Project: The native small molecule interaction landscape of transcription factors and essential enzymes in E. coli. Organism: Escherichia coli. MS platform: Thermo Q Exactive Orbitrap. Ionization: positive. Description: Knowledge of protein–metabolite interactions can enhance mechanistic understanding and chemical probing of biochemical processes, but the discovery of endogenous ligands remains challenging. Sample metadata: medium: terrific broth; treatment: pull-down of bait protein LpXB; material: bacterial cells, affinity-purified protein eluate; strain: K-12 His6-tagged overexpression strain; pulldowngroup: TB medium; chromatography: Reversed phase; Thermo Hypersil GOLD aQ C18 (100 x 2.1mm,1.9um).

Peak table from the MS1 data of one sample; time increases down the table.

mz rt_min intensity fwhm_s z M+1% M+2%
241.231 0.78 4.4e4 19 - - -
319.167 0.78 4.3e4 12 - - -
222.889 0.84 1.1e5 5 - - -
180.901 0.84 1.0e5 6 - - -
286.865 0.84 9.8e4 5 - - -
265.366 0.84 9.1e4 10 - - -
184.057 0.86 1.2e5 4 - - -
235.142 0.86 7.7e4 10 - - -
137.115 0.86 4.3e4 6 - - -
186.221 1.15 1.2e5 10 - - -
239.325 1.27 1.1e5 11 - - -
350.834 1.29 1.1e5 6 - - -
1107.870 1.31 7.9e4 12 - - -
120.123 1.33 8.9e4 24 - - -
398.037 1.33 6.5e4 13 - - -
1406.946 1.35 6.4e4 7 - - -
162.906 1.37 1.1e5 38 - - -
108.081 1.37 5.0e4 8 - - -
171.062 1.39 7.2e4 8 - - -
118.093 1.39 4.6e4 12 - - -
204.251 1.41 6.8e4 5 - - -
165.136 1.41 5.7e4 10 - - -
160.133 1.43 9.7e4 11 - - -
292.180 1.43 5.6e4 18 - - -
392.050 1.45 1.0e5 10 - - -
314.055 1.47 1.2e5 15 - - -
265.360 1.47 1.1e5 18 - - -
141.102 1.47 9.3e4 27 - - -
224.086 1.47 8.6e4 19 - - -
477.010 1.47 6.2e4 6 - - -
203.243 1.49 7.9e4 11 - - -
204.922 1.49 7.4e4 13 - - -
222.086 1.49 6.6e4 24 - - -
531.147 1.51 1.0e5 10 - - -
238.245 1.51 9.7e4 17 - - -
282.044 1.51 4.7e4 6 - - -
302.003 1.53 7.6e4 11 - - -
202.216 1.53 5.8e4 26 - - -
111.065 1.53 3.6e4 33 - - -
198.063 1.55 5.5e4 7 - - -
235.142 1.57 1.0e5 28 - - -
1391.283 1.57 9.4e4 28 - - -
575.111 1.57 8.1e4 21 - - -
319.190 1.57 7.6e4 21 - - -
265.365 1.59 1.2e5 39 - - -
258.216 1.59 5.8e4 11 - - -
341.995 1.61 4.7e4 16 - - -
159.149 1.63 5.4e4 14 - - -
117.986 1.67 4.6e4 15 - - -
146.153 1.72 4.5e4 23 - - -
436.839 1.76 6.6e4 22 - - -
714.765 1.76 5.4e4 8 - - -
480.855 1.78 1.1e5 18 - - -
542.856 1.78 9.5e4 20 - - -
203.242 1.78 8.4e4 23 - - -
608.775 1.78 7.7e4 22 - - -
202.885 1.78 5.5e4 24 - - -
358.853 1.78 5.0e4 27 - - -
674.747 1.78 4.8e4 20 - - -
318.879 1.78 4.5e4 23 - - -
652.765 1.78 4.4e4 11 - - -
630.783 1.80 6.6e4 11 - - -
608.801 1.80 6.5e4 9 - - -
513.963 1.80 6.3e4 10 - - -
535.970 1.80 4.0e4 11 - - -
692.783 1.80 3.3e4 18 - - -
502.837 1.82 1.1e5 19 - - -
670.801 1.82 6.4e4 13 - - -
518.785 1.82 5.7e4 31 - - -
557.951 1.82 4.0e4 15 - - -
440.837 1.84 1.2e5 20 - - -
407.998 1.84 9.7e4 18 - - -
430.006 1.84 7.3e4 24 - - -
579.933 1.84 6.1e4 23 - - -
134.117 1.84 4.0e4 23 - - -
252.895 1.84 3.9e4 18 - - -
396.873 1.86 1.0e5 22 - - -
586.820 1.86 6.9e4 23 - - -
602.794 1.86 3.6e4 9 - - -
350.847 1.88 1.2e5 20 - - -
451.988 1.88 9.8e4 27 - - -
268.862 1.88 8.0e4 18 - - -
524.819 1.88 7.0e4 31 - - -
648.819 1.88 6.7e4 25 - - -
220.894 1.88 5.1e4 27 - - -
132.138 1.88 5.0e4 15 - - -
374.891 1.88 3.1e4 15 - - -
330.875 1.91 1.2e5 19 - - -
478.792 1.91 1.1e5 23 - - -
268.901 1.91 1.1e5 19 - - -
228.909 1.91 7.2e4 22 - - -
564.837 1.91 7.1e4 23 - - -
584.756 1.91 6.4e4 20 - - -
242.877 1.91 5.7e4 29 - - -
546.801 1.91 5.4e4 28 - - -
456.811 1.91 5.2e4 18 - - -
732.802 1.91 4.3e4 19 - - -
562.775 1.91 3.6e4 14 - - -
619.927 1.91 2.8e4 8 - - -
221.891 1.93 5.6e4 68 - - -
